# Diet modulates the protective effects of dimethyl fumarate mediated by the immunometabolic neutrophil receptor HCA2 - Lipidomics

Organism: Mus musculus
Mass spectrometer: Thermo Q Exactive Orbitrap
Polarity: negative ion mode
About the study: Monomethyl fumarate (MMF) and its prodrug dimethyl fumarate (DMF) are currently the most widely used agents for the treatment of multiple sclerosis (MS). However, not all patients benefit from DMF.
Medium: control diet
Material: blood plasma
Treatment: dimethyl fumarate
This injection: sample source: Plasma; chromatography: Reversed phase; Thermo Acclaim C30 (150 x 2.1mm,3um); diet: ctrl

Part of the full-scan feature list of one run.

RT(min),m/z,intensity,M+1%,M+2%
2.19,722.2910,6.8e4,-,-
2.19,854.3823,6.7e4,-,-
2.19,501.3006,6.3e4,-,-
2.19,491.3377,5.2e4,-,-
2.21,309.1739,4.7e5,15,-
2.21,326.1874,1.6e5,-,-
2.21,498.2624,1.1e5,-,-
2.21,301.2171,9.8e4,-,-
2.26,643.2894,1.6e5,-,-
2.26,630.3028,1.3e5,-,-
2.26,761.5058,9.6e4,-,-
2.26,556.2688,9.2e4,-,-
2.26,698.2908,7.2e4,-,-
2.30,452.2779,3.6e5,-,-
2.30,311.2225,3.2e5,-,-
2.30,474.2622,2.3e5,34,-
2.30,295.2275,1.7e5,-,-
2.30,277.2170,1.1e5,-,-
2.32,614.3731,1.2e5,-,-
2.32,471.3111,9.8e4,-,-
2.37,353.1998,4.7e5,-,-
2.37,687.2764,1.4e5,-,-
2.37,434.2365,1.3e5,-,-
2.40,429.3012,4.7e5,-,-
2.40,748.3054,2.5e5,-,-
2.40,606.3015,2.4e5,-,-
2.45,656.3560,5.1e5,-,-
2.49,626.3452,4.1e5,-,-
2.49,450.2625,2.9e5,-,-
2.58,602.3454,6.6e5,-,-
2.58,1043.6102,6.2e5,-,-
2.82,492.3092,4.9e5,-,-
2.82,315.0408,4.1e5,-,-
2.91,305.2479,7.4e5,-,-
2.91,1581.0060,7.1e5,-,-
2.91,658.3330,4.3e5,-,-
2.91,1221.6476,3.4e5,-,-
2.91,344.0039,1.4e5,-,-
2.95,401.0859,6.5e5,-,-
2.95,676.3047,6.0e5,-,-
3.10,516.3318,7.0e5,-,-
3.10,1666.9682,6.9e5,73,-
3.10,481.2558,6.6e5,-,-
3.14,2121.3252,7.4e5,-,-
3.14,975.6386,6.5e5,-,-
3.22,556.3394,7.6e5,-,-
3.26,1651.0101,7.6e5,91,-
3.26,2147.3257,5.9e5,-,-
3.26,641.3771,5.4e5,-,-
3.31,1223.6669,7.1e5,53,-
3.31,1197.6527,4.8e5,-,-
3.31,611.3738,3.8e5,-,-
3.34,702.3200,5.0e5,40,-
3.34,344.9973,3.1e5,-,-
3.38,2058.2440,3.2e5,104,-
3.38,698.3899,2.8e5,-,-
3.38,455.3157,2.7e5,-,-
3.38,300.0045,9.8e4,-,-
3.44,1970.1966,4.1e5,96,65
3.44,2014.2213,3.2e5,105,-
3.44,378.2407,2.8e5,-,-
3.44,546.2803,1.8e5,-,-
3.44,533.3841,1.4e5,-,-
3.48,653.4054,7.0e5,49,-
3.48,524.3349,4.9e5,31,-
3.48,1882.1450,4.9e5,93,49
3.48,1926.1700,4.2e5,102,55
3.48,464.3138,3.9e5,30,-
3.48,307.2637,1.6e5,-,-
3.48,660.3488,1.4e5,-,-
3.48,496.3041,1.4e5,-,-
3.48,676.3041,1.3e5,-,-
3.48,612.3307,4.2e4,-,-
3.53,1750.0694,5.2e5,87,45
3.53,1838.1197,5.0e5,97,51
3.53,1794.0950,4.4e5,110,56
3.53,701.4265,2.0e5,56,-
3.53,691.3977,1.8e5,-,-
3.53,745.4531,1.6e5,-,-
3.53,627.4833,9.4e4,-,-
3.53,341.2690,5.9e4,-,-
3.57,1706.0431,4.2e5,89,52
3.57,1662.0182,3.7e5,91,44
3.57,662.3264,9.0e4,-,-
3.57,410.2695,8.1e4,-,-
3.57,547.9571,5.4e4,-,-
3.57,710.9801,4.4e4,-,-
3.57,730.3137,4.0e4,-,-
3.61,436.2829,6.8e5,25,-
3.61,622.3338,4.1e5,26,-
3.61,1617.9906,2.8e5,91,44
3.61,690.3217,2.2e5,44,-
3.61,594.3399,1.5e5,-,-
3.61,463.2906,1.3e5,-,-
3.61,758.3093,1.2e5,39,-
3.61,826.2961,7.8e4,-,-
3.61,598.3726,6.7e4,-,-
3.61,894.2840,5.5e4,-,-
3.61,586.1661,5.1e4,-,-
3.61,544.3175,4.8e4,-,-
